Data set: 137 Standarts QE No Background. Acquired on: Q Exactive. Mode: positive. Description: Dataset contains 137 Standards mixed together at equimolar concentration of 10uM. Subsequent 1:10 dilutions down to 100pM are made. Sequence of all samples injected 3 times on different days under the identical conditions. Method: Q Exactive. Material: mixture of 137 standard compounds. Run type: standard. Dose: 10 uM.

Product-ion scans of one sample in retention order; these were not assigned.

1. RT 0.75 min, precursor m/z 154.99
76.9284 13
78.0142 100
79.0218 293
80.0253 14
81.0176 127
92.0581 47
114.9870 11
120.0526 65
124.0066 16
124.9914 53
137.0597 45
138.0630 999
150.9511 143
152.9464 120

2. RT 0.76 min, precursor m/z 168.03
78.0138 21
79.0219 9
99.0113 18
108.0167 174
126.0121 12
129.0127 31
131.0070 22
134.0458 19
134.9559 13
138.0181 234
150.0912 44
150.9510 10
151.0072 93
168.0337 999

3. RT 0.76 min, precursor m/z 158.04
79.0218 999
80.0210 221
80.0251 672
107.0003 36
116.0055 109
117.0033 19
125.0103 12

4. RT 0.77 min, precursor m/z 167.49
78.0139 500
79.0217 192
99.0114 184
108.0167 815
114.9863 122
123.9914 76
129.0129 288
134.9560 230
138.0180 999
144.9877 332
150.0911 109
150.9509 327
151.0071 323
152.9665 70

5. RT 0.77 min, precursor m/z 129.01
79.0217 10
90.0059 13
90.9957 10
99.0115 169
100.0011 52
101.0055 52
108.0167 999

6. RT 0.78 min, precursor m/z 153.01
78.0140 42
79.0218 999
101.0137 129
109.0111 341
110.0188 27
114.0030 48
114.9865 32
118.0163 89
123.0083 761
132.0134 61
134.9200 36
139.0003 31
141.0159 68
150.9510 502

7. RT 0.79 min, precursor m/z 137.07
76.9988 136
79.0217 37
86.0040 236
95.0092 38
95.0608 16
97.9948 52
99.9899 16
107.0003 443
107.9898 16
108.9951 41
116.0054 999
119.0605 14
125.0106 51
137.0708 11

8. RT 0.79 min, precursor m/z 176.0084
76.9987 16
86.0041 24
97.9948 40
107.0002 399
116.0054 999
125.0106 96
137.0015 60
146.0068 142

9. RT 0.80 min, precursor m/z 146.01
76.9988 22
78.0140 78
79.0217 163
81.0176 24
86.0040 61
87.0445 783
107.0002 275
114.9863 22
115.9849 56
116.0054 999
123.9917 50
124.9895 89
125.0107 75
134.9195 56

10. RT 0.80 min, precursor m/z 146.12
78.0140 67
79.0218 106
81.0175 41
86.0041 44
87.0445 754
97.9950 39
107.0002 358
115.9842 51
116.0054 999
123.9915 35
124.9897 112
125.0106 100
134.9197 43
146.1175 189

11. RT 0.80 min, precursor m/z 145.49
78.0139 70
79.0217 938
86.0040 73
87.0445 361
97.9948 59
105.9809 91
107.0002 535
114.9863 999
115.9839 84
116.0053 799
116.9093 87
123.9915 624
124.9896 80
134.9196 546

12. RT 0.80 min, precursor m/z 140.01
78.9952 94
79.0218 999
88.0007 157
108.9965 169
109.9941 302
110.0079 318
110.9905 98
116.9662 168
118.0019 213
118.9997 598
123.0918 106
131.9945 181
133.0005 168
140.0101 603

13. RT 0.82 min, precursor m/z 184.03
79.0217 53
114.0126 10
114.9864 58
123.9914 45
135.0438 17
139.0072 274
141.0226 13
144.9876 69
150.9509 35
152.0565 8
166.0181 226
166.0861 224
168.9615 28
184.0287 999

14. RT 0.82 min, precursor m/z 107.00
76.9988 462
77.9883 15
79.0217 144
79.0547 160
86.0040 999
91.0546 18
92.0039 10
95.0092 235
107.0005 15

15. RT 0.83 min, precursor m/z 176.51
76.9987 31
86.0040 37
97.9948 69
107.0002 587
107.9979 71
108.9951 12
116.0054 999
117.0030 115
125.0106 48
137.0015 83
137.9994 14
146.0068 90
147.0047 16

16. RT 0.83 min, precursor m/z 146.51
76.9988 49
78.0139 103
79.0217 160
84.0812 49
86.0040 94
87.0445 989
97.9948 59
107.0002 551
107.9979 55
115.9840 90
116.0054 999
117.0030 102
124.9899 80
125.0104 55

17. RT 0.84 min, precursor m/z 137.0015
76.9988 145
79.0217 36
86.0040 247
95.0092 42
97.9949 42
99.9900 12
107.0003 452
107.9897 16
108.9951 38
116.0054 999
125.0105 51

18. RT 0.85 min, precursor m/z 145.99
76.9989 33
78.0141 67
79.0218 121
81.0176 35
86.0041 37
87.0446 618
97.9949 37
107.0003 371
114.9862 59
115.9838 64
116.0055 999
124.9897 83
125.0106 123
134.9198 50

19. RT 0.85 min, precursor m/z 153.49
78.0141 40
79.0218 999
101.0137 53
109.0111 144
114.9862 30
118.0163 34
120.9405 26
123.0084 306
123.9916 25
124.0057 32
134.9198 32
137.0597 234
141.0161 26
150.9511 535

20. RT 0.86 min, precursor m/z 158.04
79.0218 999
80.0210 209
80.0252 710
107.0003 63
116.0055 186
117.0031 33
125.0107 19

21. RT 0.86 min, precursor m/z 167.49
78.0140 153
79.0217 60
99.0114 37
104.0579 30
108.0167 232
114.9863 35
120.0809 162
121.0843 999
129.0129 89
132.0525 40
134.9561 78
138.0181 282
144.9877 105
150.9510 97

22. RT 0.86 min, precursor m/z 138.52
76.9988 124
86.0041 316
87.0019 164
88.0005 113
107.0003 156
107.9980 355
108.0167 519
108.9965 217
109.0110 173
109.9929 95
116.0055 459
117.0032 999
118.0018 472
118.0154 107

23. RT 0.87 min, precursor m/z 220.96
158.9537 65
159.0066 111
160.9515 999
161.0018 562
193.9626 115
205.9816 115
206.1627 73
220.9561 66

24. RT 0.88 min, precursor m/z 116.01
75.0267 334
76.9989 374
86.0040 999
93.0371 397
95.0092 96
107.0003 133

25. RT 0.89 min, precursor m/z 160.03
79.0218 741
80.0210 216
80.0252 716
81.0176 999
82.0209 759
108.9967 65
118.0020 70

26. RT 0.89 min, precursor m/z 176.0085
76.9987 19
86.0041 29
97.9948 46
107.0003 351
116.0055 999
125.0107 94
137.0016 57
146.0069 119

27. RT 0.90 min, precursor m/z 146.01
76.9989 45
78.0140 45
79.0218 149
86.0043 87
87.0446 560
97.9951 42
107.0002 412
114.9861 42
115.9840 78
116.0055 999
123.9913 71
124.9900 75
125.0107 92
134.9197 73

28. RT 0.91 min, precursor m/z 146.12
78.0142 56
79.0218 105
81.0176 41
86.0040 90
87.0446 535
97.9950 37
107.0003 390
115.9841 53
116.0055 999
123.9916 41
124.9895 109
125.0105 72
134.9195 49
146.1175 115

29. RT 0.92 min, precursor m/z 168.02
78.0140 107
79.0217 46
99.0115 81
108.0168 724
120.0810 288
121.0844 70
122.0878 217
129.0129 176
131.0071 88
134.9560 46
138.0181 999
144.9877 49
150.0913 114
150.9509 69

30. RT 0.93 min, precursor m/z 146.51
76.9987 27
78.0140 63
79.0218 110
81.0175 47
86.0043 106
87.0446 619
97.9950 71
107.0003 349
107.9982 42
116.0055 999
117.0031 114
123.9911 24
124.9892 106
125.0105 75

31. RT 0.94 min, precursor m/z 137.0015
76.9988 139
79.0218 43
86.0041 251
95.0093 45
97.9948 51
99.9900 13
107.0003 430
107.9899 20
108.9951 34
116.0055 999
125.0106 72

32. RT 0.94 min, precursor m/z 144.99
79.0218 935
80.0252 11
90.9481 40
102.9479 11
105.9808 48
114.9864 728
115.9818 11
116.9095 107
123.9916 999
134.9198 545
135.9274 33
137.9430 11

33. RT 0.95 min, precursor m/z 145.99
76.9989 36
78.0140 50
79.0218 120
81.0175 30
86.0041 65
87.0445 353
97.9949 50
107.0003 377
115.9839 45
116.0055 999
123.9914 51
124.9896 69
125.0105 102
134.9196 43

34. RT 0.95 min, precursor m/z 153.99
78.0139 54
79.0218 999
81.0176 62
91.0546 52
105.9173 33
109.0113 38
119.0492 40
123.0084 61
124.0059 72
130.9819 54
134.9202 37
137.0597 707
150.9510 544
151.9520 38

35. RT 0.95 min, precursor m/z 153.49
78.0140 31
79.0218 999
101.0136 45
105.9173 28
109.0111 136
114.9864 42
118.0163 39
120.9408 31
123.0084 270
123.9916 25
134.9198 32
137.0597 133
141.0159 27
150.9510 489

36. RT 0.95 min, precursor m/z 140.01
79.0218 773
80.9456 296
88.0005 151
98.9557 50
108.9967 129
109.0114 179
109.9941 159
110.0079 327
116.9663 999
118.0017 315
118.9997 506
131.9946 137
132.9995 212
140.0101 503

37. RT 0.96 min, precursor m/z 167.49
78.0140 149
79.0218 58
99.0114 22
104.0579 27
108.0168 212
120.0809 168
121.0844 999
123.9915 25
129.0129 40
132.0525 42
134.9560 79
138.0181 272
144.9877 77
150.9509 74

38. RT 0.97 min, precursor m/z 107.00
76.9989 493
77.0394 10
79.0218 131
79.0548 450
86.0041 999
90.0305 12
91.0547 28
95.0093 257
95.0497 14
107.0002 13

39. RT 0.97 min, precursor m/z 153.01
78.0140 36
79.0218 999
101.0138 130
109.0111 385
110.0191 32
114.0031 53
114.9864 36
118.0163 88
123.0084 749
132.0135 63
134.9195 34
139.0003 39
141.0160 78
150.9510 499

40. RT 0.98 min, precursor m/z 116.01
75.0266 413
76.9988 405
86.0041 999
88.0763 94
93.0371 452
95.0094 121
107.0002 446

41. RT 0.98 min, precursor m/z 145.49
78.0140 70
79.0218 999
86.0040 88
87.0445 184
97.9949 71
105.9810 74
107.0002 587
114.9864 936
115.9841 82
116.0054 957
116.9093 86
123.9915 608
124.9899 72
134.9197 501

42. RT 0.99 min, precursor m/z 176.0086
76.9987 22
86.0041 28
97.9949 44
107.0003 355
116.0055 999
125.0106 82
137.0015 53
146.0069 126

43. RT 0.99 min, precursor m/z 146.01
76.9990 54
78.0140 52
79.0219 104
86.0041 75
87.0446 351
97.9951 37
107.0003 346
114.9864 37
115.9843 61
116.0055 999
123.9915 56
124.9896 73
125.0105 80
134.9199 52

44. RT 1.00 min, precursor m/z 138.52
76.9988 128
86.0041 291
87.0020 151
88.0004 95
107.0003 149
107.9980 315
108.0168 587
108.9963 222
109.0154 123
109.9929 98
116.0055 444
117.0032 999
118.0018 516
126.0082 80

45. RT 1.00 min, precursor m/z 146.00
76.9988 42
78.0140 45
79.0218 127
81.0175 36
86.0041 65
87.0446 321
97.9947 38
107.0003 350
115.9841 42
116.0055 999
123.9914 42
124.9896 74
125.0105 96
134.9197 47

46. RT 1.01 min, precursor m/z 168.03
78.0140 118
79.0218 55
99.0115 140
108.0168 737
120.0810 48
129.0129 300
131.0070 93
134.9562 63
138.0181 999
144.9877 50
150.0913 117
150.9510 70
151.0071 27
168.0338 334

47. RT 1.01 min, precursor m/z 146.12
78.0140 50
79.0218 104
81.0176 29
86.0042 66
87.0446 326
97.9949 49
107.0003 346
115.9842 55
116.0055 999
123.9913 28
124.9896 94
125.0108 99
134.9198 28
146.1174 82

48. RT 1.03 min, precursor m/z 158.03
79.0218 999
80.0210 217
80.0252 667
86.0040 18
107.0002 87
107.9983 13
116.0055 240
117.0030 30
125.0106 24
146.0070 16

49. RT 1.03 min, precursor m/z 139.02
78.9952 101
79.0218 95
88.0005 225
107.9981 110
108.0168 99
108.9966 502
109.0108 279
109.0158 211
109.9926 93
117.0034 244
118.0018 999
118.0161 131
127.0071 66
131.0070 69

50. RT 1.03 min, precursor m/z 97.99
76.9989 479
77.9884 15
79.0218 76
86.0041 999
95.0093 217

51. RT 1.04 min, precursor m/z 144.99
79.0218 935
89.9406 12
90.9482 44
105.9811 59
114.9864 719
116.9093 102
123.9916 999
132.9969 12
134.9198 505
134.9562 13
135.9280 24
144.9883 22

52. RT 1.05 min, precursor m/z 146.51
76.9987 41
78.0140 63
79.0218 113
81.0175 36
86.0040 81
87.0446 387
97.9948 39
107.0002 338
115.9839 35
116.0054 999
117.0031 94
124.9897 62
125.0106 91
134.9198 38

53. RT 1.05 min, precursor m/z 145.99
76.9989 43
78.0140 37
79.0218 88
81.0175 13
86.0040 64
87.0446 322
97.9949 30
107.0003 417
114.9861 31
115.9842 40
116.0055 999
124.9905 37
125.0105 99
134.9200 42

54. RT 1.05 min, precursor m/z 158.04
79.0218 999
80.0210 239
80.0252 678
107.0002 93
107.9980 16
116.0055 311
117.0031 52
125.0107 31
146.0066 15

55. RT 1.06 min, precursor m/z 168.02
78.0140 135
79.0218 59
90.0058 21
99.0116 138
108.0168 784
120.0810 45
129.0129 307
131.0070 98
134.9561 55
138.0181 999
144.9878 56
150.0913 145
150.9510 76
151.0073 31

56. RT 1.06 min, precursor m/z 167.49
78.0140 579
79.0218 217
99.0116 133
108.0168 782
114.9864 122
121.0843 116
123.9915 85
129.0129 286
134.9561 265
138.0181 999
144.9878 382
150.0913 71
150.9510 338
152.9666 72

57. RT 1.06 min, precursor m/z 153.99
78.0140 64
79.0218 999
80.0252 38
81.0175 45
91.0547 46
109.0113 44
114.9864 45
119.0496 40
123.0084 75
124.0058 85
130.9819 76
134.9202 38
137.0597 625
150.9511 541

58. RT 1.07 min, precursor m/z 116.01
75.0266 764
76.9990 586
79.0218 141
86.0041 999
88.0764 158
93.0371 978
95.0093 328
107.0004 489

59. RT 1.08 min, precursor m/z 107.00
76.9988 510
77.9883 20
79.0219 84
79.0548 246
86.0041 999
91.0546 30
95.0092 215
95.0494 10
107.0005 12

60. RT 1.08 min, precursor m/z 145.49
78.0140 48
79.0218 860
81.0177 43
86.0041 84
87.0446 122
107.0002 329
114.9864 576
115.9839 52
116.0055 999
116.9094 83
123.9915 759
124.9898 56
125.0107 84
134.9198 488

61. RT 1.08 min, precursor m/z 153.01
78.0139 30
79.0218 999
101.0137 118
109.0111 336
111.0555 57
114.0029 46
118.0163 79
123.0084 749
123.9916 32
132.0136 50
134.9196 29
139.0004 34
141.0159 67
150.9510 447

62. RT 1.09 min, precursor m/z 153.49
78.0139 29
79.0218 999
101.0138 49
105.9173 29
109.0111 134
114.9865 35
118.0161 36
123.0084 297
123.9917 34
130.9820 27
132.0136 29
137.0596 122
141.0159 35
150.9510 522

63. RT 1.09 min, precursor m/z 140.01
79.0218 364
80.9456 262
88.0005 70
98.9559 128
108.9966 110
109.0107 53
109.9945 78
110.0090 84
116.9663 999
118.0019 139
118.9998 181
131.9944 56
132.9998 61
140.0103 220

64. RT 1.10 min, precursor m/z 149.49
79.0217 102
80.9456 184
98.9558 95
104.0532 78
108.0168 152
116.9664 999
117.9663 94
118.9632 70
118.9904 69
121.0286 39
131.9533 64
133.0318 52
138.0179 50
146.9590 55

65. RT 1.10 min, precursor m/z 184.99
78.0140 799
79.0218 999
114.9865 95
115.9858 241
124.9917 762
145.9875 588
146.9809 62
150.9508 175
152.9512 263
153.9595 334
154.9929 518
167.0892 349
170.9623 281
182.9445 94

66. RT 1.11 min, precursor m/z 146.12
76.9988 28
78.0140 34
79.0217 87
81.0175 25
86.0041 69
87.0446 226
107.0003 391
115.9843 30
116.0055 999
123.9915 35
124.9894 68
125.0107 78
134.9198 30
146.1176 39

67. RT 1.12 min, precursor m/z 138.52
76.9988 164
77.9967 114
86.0041 326
87.0020 184
88.0005 132
107.0003 308
107.9980 576
108.0168 532
108.9965 333
109.0109 172
109.9928 139
116.0054 495
117.0032 999
118.0017 506

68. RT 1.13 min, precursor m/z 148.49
79.0219 109
79.9496 34
80.9456 459
84.0449 98
98.9560 230
102.0553 32
114.9708 47
115.9705 170
116.9664 999
118.0018 56
118.9903 142
121.0283 85
145.9152 42
146.9591 231

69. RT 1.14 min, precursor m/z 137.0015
76.9988 143
79.0218 41
86.0041 244
95.0092 42
97.9949 46
107.0003 440
107.9899 15
108.9952 36
116.0054 999
125.0106 54

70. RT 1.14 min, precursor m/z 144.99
79.0218 981
89.9404 22
90.9480 33
105.9806 50
114.9864 753
116.9093 87
123.9915 999
134.9197 516
135.9282 10

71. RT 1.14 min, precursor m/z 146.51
76.9988 37
78.0140 55
79.0218 98
81.0175 28
86.0041 78
87.0445 269
97.9947 36
107.0002 376
107.9981 38
116.0054 999
117.0030 83
124.9900 53
125.0106 103
134.9197 28

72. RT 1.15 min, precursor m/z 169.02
78.0133 27
79.0216 35
99.0114 47
100.0099 102
108.0168 331
109.0151 647
122.0019 47
129.0131 48
130.0111 275
131.0071 258
132.0049 56
138.0181 211
139.0164 999
151.0946 80

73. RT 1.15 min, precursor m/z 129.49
76.9988 11
79.0218 14
86.0040 19
92.0001 12
99.0115 162
100.0013 46
100.0101 37
101.0055 102
108.0168 999
109.0150 251
116.0053 24
117.0217 15

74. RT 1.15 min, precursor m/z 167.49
78.0140 663
79.0218 237
99.0114 151
108.0168 779
114.9864 123
121.0843 67
123.9915 79
129.0129 295
134.9562 281
138.0181 999
144.9878 382
150.0913 93
150.9510 386
152.9666 90

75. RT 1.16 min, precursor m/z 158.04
79.0218 999
80.0210 226
80.0252 676
86.0041 18
97.9951 11
106.9922 20
107.0003 99
107.9981 18
116.0055 309
117.0032 50
125.0022 10
125.0108 22
146.0064 12

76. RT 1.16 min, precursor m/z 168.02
78.0140 145
79.0217 59
99.0115 143
108.0168 792
120.0809 94
122.0016 20
129.0129 277
131.0070 97
134.9562 56
138.0181 999
144.9878 50
150.0912 211
150.9510 74
151.0071 30

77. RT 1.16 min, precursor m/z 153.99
78.0140 59
79.0218 999
81.0177 55
91.0548 43
110.0088 41
114.9863 37
120.9405 33
123.0084 64
123.9922 36
124.0061 69
130.9819 106
137.0597 451
150.9510 520
151.9510 36

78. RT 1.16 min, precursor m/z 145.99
76.9987 43
78.0139 30
79.0218 86
81.0176 24
86.0042 58
87.0446 185
97.9947 28
107.0003 317
115.9842 35
116.0055 999
123.9917 38
124.9898 56
125.0107 105
134.9197 37

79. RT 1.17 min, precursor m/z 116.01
75.0267 543
76.9989 484
79.0217 69
86.0040 999
86.9256 43
88.0764 84
93.0370 503
95.0093 225
107.0003 369
108.9957 46

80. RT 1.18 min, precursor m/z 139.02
78.9952 156
79.0218 118
86.0042 80
87.0019 74
88.0005 266
107.9980 157
108.0168 143
108.9966 527
109.0109 319
109.0160 174
109.9927 95
115.9701 92
117.0032 252
118.0018 999

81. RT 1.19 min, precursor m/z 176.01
76.9986 20
86.0040 22
97.9949 41
107.0003 373
116.0054 999
125.0107 92
137.0017 67
146.0069 140

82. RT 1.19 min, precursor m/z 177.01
86.0041 39
97.9947 67
98.9928 49
107.0003 505
107.9979 415
116.0054 999
116.9663 96
117.0032 733
125.0105 60
126.0084 54
137.0017 35
137.9993 93
146.0066 52
147.0047 129

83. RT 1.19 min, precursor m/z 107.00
76.9988 439
79.0218 80
79.0548 194
86.0041 999
91.0548 19
95.0092 208
95.0495 17
107.0001 31

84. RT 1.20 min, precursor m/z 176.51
76.9987 24
86.0041 39
97.9949 66
107.0003 591
107.9978 58
116.0055 999
116.9665 17
117.0030 99
125.0106 53
137.0016 88
137.9995 16
146.0068 96
147.0046 17

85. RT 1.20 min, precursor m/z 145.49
79.0218 821
86.0041 92
87.0446 113
97.9948 70
105.9810 62
107.0003 584
114.9864 843
115.9842 75
116.0054 999
116.9094 62
123.9915 536
124.9899 74
125.0106 53
134.9197 416

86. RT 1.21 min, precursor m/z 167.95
78.0139 187
79.0217 79
99.0115 130
100.0011 27
108.0167 783
114.9863 35
120.0809 57
129.0129 310
131.0069 59
134.9561 86
138.0181 999
144.9877 90
150.0912 149
150.9509 110

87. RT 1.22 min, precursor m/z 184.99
78.0139 854
79.0218 999
114.9865 201
115.9860 311
123.9914 177
124.9918 770
145.9871 508
150.9511 119
152.9512 270
153.9593 295
154.9928 482
167.0896 368
168.9614 88
170.9613 283

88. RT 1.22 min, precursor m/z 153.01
78.0140 42
79.0218 999
101.0137 142
105.9172 30
109.0111 346
114.0030 65
114.9866 38
118.0163 105
123.0084 788
123.9918 33
132.0135 44
139.0002 39
141.0161 82
150.9510 465

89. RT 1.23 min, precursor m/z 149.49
79.0217 101
80.9456 217
98.9559 92
104.0530 42
108.0167 195
116.9663 999
117.9663 125
118.9631 75
118.9903 61
121.0283 45
131.9533 55
133.0318 48
138.0181 73
146.9589 64

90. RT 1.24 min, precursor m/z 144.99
79.0218 999
90.9482 17
102.9477 10
105.9812 55
114.9864 744
115.9813 12
116.9093 99
122.0193 15
123.9916 943
134.9197 500

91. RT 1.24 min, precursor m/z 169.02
78.0140 43
99.0115 72
100.0098 108
107.0857 33
108.0168 355
109.0151 593
122.0016 45
129.0129 64
130.0111 255
131.0072 247
132.0054 84
138.0181 186
139.0164 999
151.0945 39
